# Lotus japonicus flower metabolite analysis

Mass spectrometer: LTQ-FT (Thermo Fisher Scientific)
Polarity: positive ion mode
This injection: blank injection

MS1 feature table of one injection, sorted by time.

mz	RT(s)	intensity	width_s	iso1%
252.217	2263	2.5e4	8	-
250.209	2264	4.8e4	3	-
271.188	2264	2.7e4	11	-
207.159	2265	6.0e3	6	-
240.181	2268	2.3e4	12	-
217.105	2269	6.3e3	14	-
272.191	2269	6.1e3	12	-
305.156	2270	6.6e4	3	-
349.185	2270	1.5e4	3	-
284.203	2270	6.5e3	13	-
253.220	2270	6.2e3	9	-
460.312	2270	4.9e3	7	-
324.207	2270	3.6e3	7	-
252.217	2273	2.4e4	9	-
207.159	2273	7.7e3	5	-
327.201	2273	3.7e3	7	-
285.211	2274	5.2e4	3	-
224.185	2274	4.7e3	4	-
266.233	2276	4.8e4	10	-
207.159	2276	5.9e3	4	-
229.141	2276	3.6e3	6	-
272.191	2277	4.8e3	4	-
371.227	2277	3.8e3	4	-
271.188	2278	3.0e4	22	-
328.228	2278	4.4e3	5	-
250.209	2279	8.0e3	22	-
217.105	2279	7.0e3	10	-
256.175	2280	1.2e4	101	-
283.175	2281	9.0e3	25	-
252.217	2284	2.7e4	11	-
239.149	2284	8.5e3	34	-
224.186	2284	8.3e3	8	-
261.131	2285	1.2e4	48	-
345.231	2285	4.4e3	5	-
294.260	2286	9.9e3	9	-
301.205	2286	3.5e3	5	-
266.233	2287	4.7e4	11	-
249.206	2288	4.4e4	8	-
217.104	2292	5.1e3	6	-
373.263	2293	9.0e3	9	-
224.186	2293	9.2e3	10	-
328.228	2294	4.2e3	10	-
249.206	2296	4.0e4	4	-
217.105	2297	6.3e3	12	-
266.233	2298	4.7e4	6	-
271.188	2299	3.0e4	7	-
324.207	2299	4.3e3	11	-
253.222	2299	1.5e4	3	-
249.206	2300	4.2e4	7	-
252.217	2300	2.3e4	4	-
272.191	2302	4.1e3	7	-
252.217	2304	2.4e4	11	13
249.206	2306	4.6e4	3	-
305.156	2307	6.9e4	3	-
266.233	2307	4.7e4	11	-
306.262	2308	1.4e4	4	-
224.186	2308	5.8e3	7	-
217.105	2309	7.7e3	15	-
250.208	2310	3.8e4	3	-
324.205	2311	1.3e4	2	-
271.188	2311	3.1e4	26	-
249.206	2312	4.5e4	9	-
392.287	2312	5.1e3	5	-
345.232	2313	1.0e4	7	-
207.159	2313	6.4e3	8	-
327.200	2315	1.8e4	3	-
253.221	2315	9.9e3	3	-
266.232	2316	4.9e4	6	-
300.202	2317	2.6e4	34	13
252.217	2317	2.1e4	11	-
256.175	2317	7.3e3	5	-
283.175	2317	6.6e3	5	-
229.141	2317	3.1e3	7	-
432.281	2318	1.1e4	7	-
389.258	2318	3.5e3	6	-
249.206	2318	4.1e4	4	-
239.149	2318	7.5e3	4	-
349.183	2319	5.2e3	6	-
329.235	2321	3.0e4	3	-
239.149	2322	7.6e3	13	-
285.210	2323	4.2e4	3	-
373.264	2324	1.1e4	3	-
328.229	2324	3.5e3	4	-
249.206	2325	4.7e4	4	13
266.233	2326	5.3e4	12	16
207.159	2326	6.9e3	12	-
240.181	2327	1.5e4	4	-
300.202	2328	2.4e4	19	-
272.191	2328	6.1e3	34	-
266.229	2330	4.2e3	4	-
249.206	2333	4.2e4	9	-
349.183	2335	7.4e3	34	-
392.288	2335	3.8e3	4	-
239.149	2336	6.5e3	9	-
460.311	2336	3.9e3	6	-
328.228	2337	4.2e3	17	-
249.206	2338	4.6e4	5	-
271.188	2338	3.6e4	10	-
283.175	2338	9.6e3	12	-
301.202	2339	2.3e4	3	-
